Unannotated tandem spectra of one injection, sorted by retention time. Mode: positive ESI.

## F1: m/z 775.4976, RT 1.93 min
Top (above 50% of base peak) | 775.504
Low (below 4%) | 320.124,268.106,572.559,730.499,373.199,640.242,583.038,513.261,630.268,320.191,574.167,267.134,728.248

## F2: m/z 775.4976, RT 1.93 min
Top (above 50% of base peak) | 775.502
Mid (4-15%) | 89.059
Low (below 4%) | 652.151,380.215,267.135,394.240,505.174,408.124,759.481,758.508,632.398,617.263,731.488,252.085

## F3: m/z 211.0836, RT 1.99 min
Top (above 50% of base peak) | 67.046,109.092,147.114
High (15-50%) | 97.090,169.072,57.065,183.063,138.046,207.920,111.069,157.058,185.118,93.066,194.080

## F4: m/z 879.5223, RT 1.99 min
Top (above 50% of base peak) | 879.532
Low (below 4%) | 513.301,201.007,512.279,835.346,569.553,567.136,762.469

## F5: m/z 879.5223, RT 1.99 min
Top (above 50% of base peak) | 879.530
Low (below 4%) | 603.367,475.318,875.014,861.553,761.490,702.426,346.249,865.495,762.117,549.216,546.339,391.211,876.424

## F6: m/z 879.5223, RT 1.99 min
Top (above 50% of base peak) | 879.528
Low (below 4%) | 862.497,257.053,447.173,865.530,603.390,123.044,657.196,762.500,863.480,702.446,861.525,333.157,761.487

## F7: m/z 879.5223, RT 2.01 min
Top (above 50% of base peak) | 879.529
Mid (4-15%) | 761.484,762.484
Low (below 4%) | 820.503,581.212,862.481,464.147

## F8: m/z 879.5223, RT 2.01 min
Top (above 50% of base peak) | 761.489,879.532
High (15-50%) | 762.486
Low (below 4%) | 763.486,282.152,413.210

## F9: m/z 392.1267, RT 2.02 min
Top (above 50% of base peak) | 392.129
Mid (4-15%) | 294.237
Low (below 4%) | 192.063,111.084,224.148,377.337,346.293,268.975,375.037,362.092,189.056,227.092,154.048,189.162

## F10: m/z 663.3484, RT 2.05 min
Top (above 50% of base peak) | 663.356
High (15-50%) | 501.300
Mid (4-15%) | 502.307,58.071
Low (below 4%) | 245.122,154.000,355.137,421.129,498.051,571.299,386.207,501.209,194.053,496.270

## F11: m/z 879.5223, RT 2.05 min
Top (above 50% of base peak) | 879.528
Mid (4-15%) | 761.479,762.488
Low (below 4%) | 439.188,763.506,821.989,863.522,748.219,438.217,855.504,353.217,546.355

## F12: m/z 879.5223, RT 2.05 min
Top (above 50% of base peak) | 761.488
High (15-50%) | 762.490,879.531
Low (below 4%) | 763.486

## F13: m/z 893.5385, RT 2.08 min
Top (above 50% of base peak) | 893.546
Low (below 4%) | 771.450,504.461,876.433,775.488,564.011,397.838

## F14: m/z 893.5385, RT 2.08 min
Top (above 50% of base peak) | 893.546
High (15-50%) | 775.502
Mid (4-15%) | 776.499
Low (below 4%) | 59.048,776.549,390.241,413.217,413.233,876.540,514.234,739.449,716.462,475.313,512.283

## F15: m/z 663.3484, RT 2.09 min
Top (above 50% of base peak) | 663.354
Low (below 4%) | 494.085,133.086,288.273,64.981,379.225,648.311,151.070,440.215,288.285,270.257,604.132,247.112,608.399

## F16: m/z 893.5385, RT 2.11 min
Top (above 50% of base peak) | 893.548
Mid (4-15%) | 775.494
Low (below 4%) | 480.316,751.662,135.077,585.171,776.394,437.214,451.783,741.537,279.321,888.779

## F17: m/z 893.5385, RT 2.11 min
Top (above 50% of base peak) | 893.547
High (15-50%) | 775.502
Mid (4-15%) | 776.500
Low (below 4%) | 483.192,339.163,876.560,762.257,875.515,585.104,662.062,603.412,361.153,717.456,480.136

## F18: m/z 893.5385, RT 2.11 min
Top (above 50% of base peak) | 893.545,775.505
High (15-50%) | 776.503
Mid (4-15%) | 437.201
Low (below 4%) | 754.460,876.500,555.121,649.252,504.297,479.189,528.292,526.315,776.172,566.198

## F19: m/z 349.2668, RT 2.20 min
Top (above 50% of base peak) | 349.271
High (15-50%) | 207.031
Mid (4-15%) | 209.028,331.257,295.023,195.084,305.257,223.058,137.057
Low (below 4%) | 140.065,125.097,153.089,113.124,93.071

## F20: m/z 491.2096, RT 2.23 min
Top (above 50% of base peak) | 491.210
Mid (4-15%) | 394.206,435.157,195.120,347.228,247.140,466.304,346.215,200.144,267.153
Low (below 4%) | 458.972,57.069,393.156,436.790

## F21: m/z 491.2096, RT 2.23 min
Top (above 50% of base peak) | 391.161,435.152,491.210,436.163,247.143,394.207
High (15-50%) | 73.047,392.165,346.230,295.138,167.083,191.067,328.128,309.196

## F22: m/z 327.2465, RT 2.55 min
Top (above 50% of base peak) | 273.130
High (15-50%) | 151.122

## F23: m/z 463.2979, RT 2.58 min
Top (above 50% of base peak) | 127.022,215.075,154.113,337.153,377.182
High (15-50%) | 338.154,111.028,363.160,139.060,199.091,158.136,336.140
Mid (4-15%) | 98.025,392.206

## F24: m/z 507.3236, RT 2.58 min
Top (above 50% of base peak) | 507.318
Low (below 4%) | 271.096,197.028,211.079,390.118,491.377,491.305

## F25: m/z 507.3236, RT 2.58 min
Top (above 50% of base peak) | 507.320
High (15-50%) | 259.103
Mid (4-15%) | 269.186,101.026,232.090,259.120,172.048,287.129,381.184,422.218,199.082,52.986,113.045,412.372

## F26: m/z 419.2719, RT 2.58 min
Top (above 50% of base peak) | 293.124,52.989,112.037
High (15-50%) | 98.024,171.044,390.093,201.083,97.012,127.022,203.064,333.152,83.000,73.036
Mid (4-15%) | 123.958

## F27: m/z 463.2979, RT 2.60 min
Top (above 50% of base peak) | 463.291
Mid (4-15%) | 89.049
Low (below 4%) | 283.157,461.793,202.015,263.110

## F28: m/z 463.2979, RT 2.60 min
Top (above 50% of base peak) | 463.295
Mid (4-15%) | 133.076,245.050
Low (below 4%) | 287.177,337.059,338.059,119.034,352.188,71.077,437.352,381.157,365.120,111.101,186.077

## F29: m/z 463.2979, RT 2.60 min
Top (above 50% of base peak) | 111.027,142.045,95.035
High (15-50%) | 378.199,71.076,215.067,68.011,156.065,159.061,291.189,337.145,243.114,57.059,377.173

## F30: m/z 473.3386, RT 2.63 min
Top (above 50% of base peak) | 473.337
Mid (4-15%) | 133.085,73.048,316.197,349.072,213.056,90.060,398.303,456.336,129.086,458.258,457.348,363.172,417.222

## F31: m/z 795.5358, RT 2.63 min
Top (above 50% of base peak) | 795.545
Low (below 4%) | 446.002,448.117,714.599,790.553,761.436,781.354,780.153

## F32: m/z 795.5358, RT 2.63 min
Top (above 50% of base peak) | 795.540
Mid (4-15%) | 422.233
Low (below 4%) | 294.242,595.087,604.147,489.056,415.034,511.420,210.079,478.106,702.108,363.126

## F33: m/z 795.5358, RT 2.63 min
Top (above 50% of base peak) | 795.539
Mid (4-15%) | 635.414,242.286,191.097
Low (below 4%) | 692.301,791.185,320.129,331.173,680.120,484.135,115.072,625.178,309.272,668.340

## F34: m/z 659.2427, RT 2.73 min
Top (above 50% of base peak) | 659.252
High (15-50%) | 493.203
Mid (4-15%) | 494.204,525.175
Low (below 4%) | 495.208,170.997,526.171,119.089,621.880,281.112,630.242,438.180,242.285,133.066

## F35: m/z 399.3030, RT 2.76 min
Top (above 50% of base peak) | 107.047,57.069,399.307,65.040,382.966
High (15-50%) | 311.120
Mid (4-15%) | 327.314

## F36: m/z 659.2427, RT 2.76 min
Top (above 50% of base peak) | 659.248
Mid (4-15%) | 316.231,259.167
Low (below 4%) | 618.503,410.285,59.053,495.155,631.384,471.331,386.882,645.417,64.033,552.524

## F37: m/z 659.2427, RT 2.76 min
Top (above 50% of base peak) | 659.243
Mid (4-15%) | 315.187,133.086,71.083,81.028,73.025,97.103,428.249,316.103,363.234,177.111,59.047,210.117
Low (below 4%) | 278.198

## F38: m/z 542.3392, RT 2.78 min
Top (above 50% of base peak) | 542.346
Mid (4-15%) | 471.228,353.271,323.181,335.274,433.178
Low (below 4%) | 489.228,527.295,172.075,212.067,222.086,457.072,324.182,57.071

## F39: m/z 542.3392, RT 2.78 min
Top (above 50% of base peak) | 542.342
High (15-50%) | 353.263,267.122
Mid (4-15%) | 354.268,212.067,133.082,323.181,64.977
Low (below 4%) | 416.171,433.175,415.156,178.109,347.852,460.298

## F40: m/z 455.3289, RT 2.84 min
Top (above 50% of base peak) | 209.114

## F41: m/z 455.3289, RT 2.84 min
Top (above 50% of base peak) | 455.336
Low (below 4%) | 455.776

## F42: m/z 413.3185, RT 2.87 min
Top (above 50% of base peak) | 413.324
Mid (4-15%) | 135.081,83.084
Low (below 4%) | 397.288,221.187,369.185,191.007,303.249

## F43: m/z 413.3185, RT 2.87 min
Top (above 50% of base peak) | 413.322
High (15-50%) | 303.133
Mid (4-15%) | 297.199,191.007,81.073,203.138,271.083
Low (below 4%) | 304.144,123.117,326.972,133.071,327.959,342.309

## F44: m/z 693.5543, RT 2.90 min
Top (above 50% of base peak) | 693.563
Low (below 4%) | 647.462,559.325,677.368,621.264,690.575,509.358

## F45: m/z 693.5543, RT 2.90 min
Top (above 50% of base peak) | 693.565
Low (below 4%) | 203.136,279.096,75.043,57.032,307.098,493.056,97.104,609.312,647.410,650.211,520.271,218.123,459.785

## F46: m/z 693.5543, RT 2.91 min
Top (above 50% of base peak) | 693.559
Mid (4-15%) | 119.083
Low (below 4%) | 312.283,107.082,64.976,302.086,528.361,334.203,561.245,560.232,309.296,275.262,400.973,506.062

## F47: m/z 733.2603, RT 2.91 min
Top (above 50% of base peak) | 733.262
Mid (4-15%) | 113.127,357.750,436.242,185.151,191.125,225.122,687.344,430.183,493.194,391.097,564.390,262.192,569.353

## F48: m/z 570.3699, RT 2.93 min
Top (above 50% of base peak) | 570.368,381.292,212.071
High (15-50%) | 382.297,222.869,85.098,383.333,292.056,382.321
Mid (4-15%) | 479.524,268.217,174.053,182.100
Low (below 4%) | 214.085

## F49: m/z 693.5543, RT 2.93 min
Top (above 50% of base peak) | 693.562
Low (below 4%) | 119.081,117.090,556.262,542.114,445.135,345.364,623.555,677.473,559.350,678.543,204.201,310.277

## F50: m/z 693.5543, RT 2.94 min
Top (above 50% of base peak) | 693.564
Low (below 4%) | 641.040,380.050,320.759,392.870,476.061,418.248,382.149,319.215,197.012,689.985,178.118,690.312,130.068

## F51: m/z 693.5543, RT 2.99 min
Top (above 50% of base peak) | 93.065,316.222,113.027,450.199,219.166,305.268,505.113,382.129,76.994,239.156,436.106,219.123
High (15-50%) | 263.227,401.156

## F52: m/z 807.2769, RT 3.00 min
Top (above 50% of base peak) | 807.284
Low (below 4%) | 578.484,804.234,415.199,81.032,312.290,751.981,803.439,548.809,804.363,619.194,613.198

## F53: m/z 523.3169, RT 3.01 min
Top (above 50% of base peak) | 523.323
High (15-50%) | 507.419,508.423
Mid (4-15%) | 507.448,239.156,408.329,463.299,197.182,314.310,358.333,273.201,419.394,177.111,97.061

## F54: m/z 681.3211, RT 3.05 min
Top (above 50% of base peak) | 681.329
Low (below 4%) | 69.032,265.107,565.401,590.307,515.309,209.097,664.317,589.286,581.347,613.032,664.387,579.348,509.335

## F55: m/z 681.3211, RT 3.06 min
Top (above 50% of base peak) | 681.329
Mid (4-15%) | 665.309,278.008,151.077,324.326
Low (below 4%) | 99.082,590.285,572.097,528.261,157.132,357.342,515.275,416.195,479.167

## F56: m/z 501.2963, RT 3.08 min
Top (above 50% of base peak) | 501.297
Mid (4-15%) | 281.057,489.056,443.375,190.118,363.323,155.102
Low (below 4%) | 401.274

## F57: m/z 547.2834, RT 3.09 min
Top (above 50% of base peak) | 547.287,532.344
High (15-50%) | 97.106,475.300,195.057,349.209,212.133,312.296,375.084,208.025
Mid (4-15%) | 487.399,337.249,201.012,243.938

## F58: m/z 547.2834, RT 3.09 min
Top (above 50% of base peak) | 214.256
High (15-50%) | 109.104,311.289,57.068,185.150,487.505,480.295
Mid (4-15%) | 405.866,147.070,293.167,479.219

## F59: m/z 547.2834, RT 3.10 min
Top (above 50% of base peak) | 518.342,126.039,181.123,157.098,109.098,419.016
High (15-50%) | 322.280,298.341,281.041,291.140,507.293,111.045,375.191,299.217

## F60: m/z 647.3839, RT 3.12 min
Top (above 50% of base peak) | 647.391
Low (below 4%) | 98.067,643.144,522.659

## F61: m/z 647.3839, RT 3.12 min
Top (above 50% of base peak) | 647.393
Mid (4-15%) | 263.125,107.086,199.072,83.052,203.090,135.083,222.142,514.323,289.182,610.391,336.200
Low (below 4%) | 298.197,589.490

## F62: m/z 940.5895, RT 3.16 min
Top (above 50% of base peak) | 940.599
High (15-50%) | 657.455
Mid (4-15%) | 899.038,806.993

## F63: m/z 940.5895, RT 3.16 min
Top (above 50% of base peak) | 658.468,588.548,839.500
High (15-50%) | 758.652,572.213,615.158,591.024,765.497,469.912
Mid (4-15%) | 712.307

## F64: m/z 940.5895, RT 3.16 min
Top (above 50% of base peak) | 657.462,940.596,115.073
High (15-50%) | 658.556,643.494,85.100,341.024,117.089
Mid (4-15%) | 317.175,886.517,658.469,426.105,659.470,803.448

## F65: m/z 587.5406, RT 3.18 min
Top (above 50% of base peak) | 587.549
Low (below 4%) | 221.135

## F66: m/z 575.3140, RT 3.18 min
Top (above 50% of base peak) | 575.323
Low (below 4%) | 490.045,283.043,532.823,181.130,360.289,277.215,411.318,465.236,195.173

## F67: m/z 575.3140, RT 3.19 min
Top (above 50% of base peak) | 575.318
High (15-50%) | 73.046,129.986
Mid (4-15%) | 319.079,235.090,198.968,207.210,147.061
Low (below 4%) | 231.097,147.075,281.052,442.791,557.478,264.048

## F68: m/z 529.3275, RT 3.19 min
Top (above 50% of base peak) | 529.331
Low (below 4%) | 383.277,153.843,425.512,187.050,279.055

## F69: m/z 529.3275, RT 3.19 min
Top (above 50% of base peak) | 529.332
Low (below 4%) | 277.142,259.094,306.270,87.042,511.397,366.371,489.400,127.018

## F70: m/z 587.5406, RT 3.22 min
Top (above 50% of base peak) | 587.549
Low (below 4%) | 587.423,587.300,587.977

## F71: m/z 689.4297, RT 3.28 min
Top (above 50% of base peak) | 689.436
High (15-50%) | 111.039
Mid (4-15%) | 389.427,242.288,395.251,552.940,225.183,503.826,287.192,647.429,501.368,636.452

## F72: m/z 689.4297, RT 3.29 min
Top (above 50% of base peak) | 689.440
Mid (4-15%) | 582.289,355.062,117.092,225.741,212.077,425.244,277.211,558.373,250.191,607.458,648.353,356.072,433.222

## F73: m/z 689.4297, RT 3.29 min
Top (above 50% of base peak) | 71.083,689.429,319.222,433.295,577.362,117.092
High (15-50%) | 339.124,449.267,441.208,633.386,330.103,411.269,422.344,396.241

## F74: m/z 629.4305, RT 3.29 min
Top (above 50% of base peak) | 629.439
High (15-50%) | 125.096,59.050
Mid (4-15%) | 446.376,576.386
Low (below 4%) | 519.196,475.382,577.343

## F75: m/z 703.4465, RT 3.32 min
Top (above 50% of base peak) | 703.457
Low (below 4%) | 419.185

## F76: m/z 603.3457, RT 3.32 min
Top (above 50% of base peak) | 603.351
Low (below 4%) | 269.237

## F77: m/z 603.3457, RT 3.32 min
Top (above 50% of base peak) | 172.071,343.321,209.116,474.990
High (15-50%) | 334.214,335.302,585.874

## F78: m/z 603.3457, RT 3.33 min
Top (above 50% of base peak) | 603.349
High (15-50%) | 532.449
Mid (4-15%) | 155.067

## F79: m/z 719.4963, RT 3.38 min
Top (above 50% of base peak) | 719.506
Mid (4-15%) | 435.234
Low (below 4%) | 436.237,453.247,83.011

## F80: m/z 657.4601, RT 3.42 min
Top (above 50% of base peak) | 657.468
Mid (4-15%) | 317.169,497.171,57.030
Low (below 4%) | 461.253,496.449,639.500,623.512,653.756,655.229,318.166

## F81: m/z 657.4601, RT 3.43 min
Top (above 50% of base peak) | 467.216,317.163,85.104,601.411,345.183,59.061,357.066,90.976,280.114,164.066
High (15-50%) | 309.183,229.886,653.841,271.712

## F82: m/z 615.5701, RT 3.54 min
Top (above 50% of base peak) | 615.577
Low (below 4%) | 177.120,91.051,121.069,543.282,474.319,323.182,345.194

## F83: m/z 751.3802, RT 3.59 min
Top (above 50% of base peak) | 751.389
Low (below 4%) | 173.155,206.026,563.487,631.370,446.280,200.116,413.276,665.480,175.127,505.394,733.586,371.231,564.479

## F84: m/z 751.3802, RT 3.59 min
Top (above 50% of base peak) | 751.391
Mid (4-15%) | 563.461
Low (below 4%) | 59.048,564.464,87.039,510.320,172.071,72.090,212.066,337.071,338.076,227.198,111.011,246.109

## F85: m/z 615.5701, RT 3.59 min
Top (above 50% of base peak) | 250.169,575.503,323.186,613.067,613.856
High (15-50%) | 611.689,611.799

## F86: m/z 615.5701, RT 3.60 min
Top (above 50% of base peak) | 615.578
Mid (4-15%) | 331.187
Low (below 4%) | 88.045,332.184,109.063,391.145,376.257,558.462,99.042,377.287,313.141

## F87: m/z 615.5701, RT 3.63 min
Top (above 50% of base peak) | 615.577
Low (below 4%) | 95.086,203.116,71.088,88.047,376.253,335.252,472.364,253.041,343.988,223.071,281.249,412.982,481.174

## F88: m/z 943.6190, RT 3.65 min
Top (above 50% of base peak) | 943.628
Mid (4-15%) | 161.116
Low (below 4%) | 673.910,588.950,758.587,802.399,247.199,938.793,901.714,847.201,786.553,901.644,781.577,877.852

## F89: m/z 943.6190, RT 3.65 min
Top (above 50% of base peak) | 943.631
Mid (4-15%) | 311.291
Low (below 4%) | 443.393,335.189,839.491,225.102,781.586,265.974,897.752,753.890,789.581,247.205,940.108,799.611

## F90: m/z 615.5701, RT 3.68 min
Top (above 50% of base peak) | 615.578
Low (below 4%) | 612.612,600.346,612.373,599.503,561.305,323.182

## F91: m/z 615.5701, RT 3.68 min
Top (above 50% of base peak) | 615.578
Low (below 4%) | 163.106,600.342,599.360,371.324,73.049,306.181,376.251,377.273,323.187,504.275,575.410,331.187,358.091

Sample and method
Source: Antarctic bacteria
Instrument: Agilent QTOF
Sample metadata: treatment: sodium nitroprusside (SNP); medium: IMA
Title: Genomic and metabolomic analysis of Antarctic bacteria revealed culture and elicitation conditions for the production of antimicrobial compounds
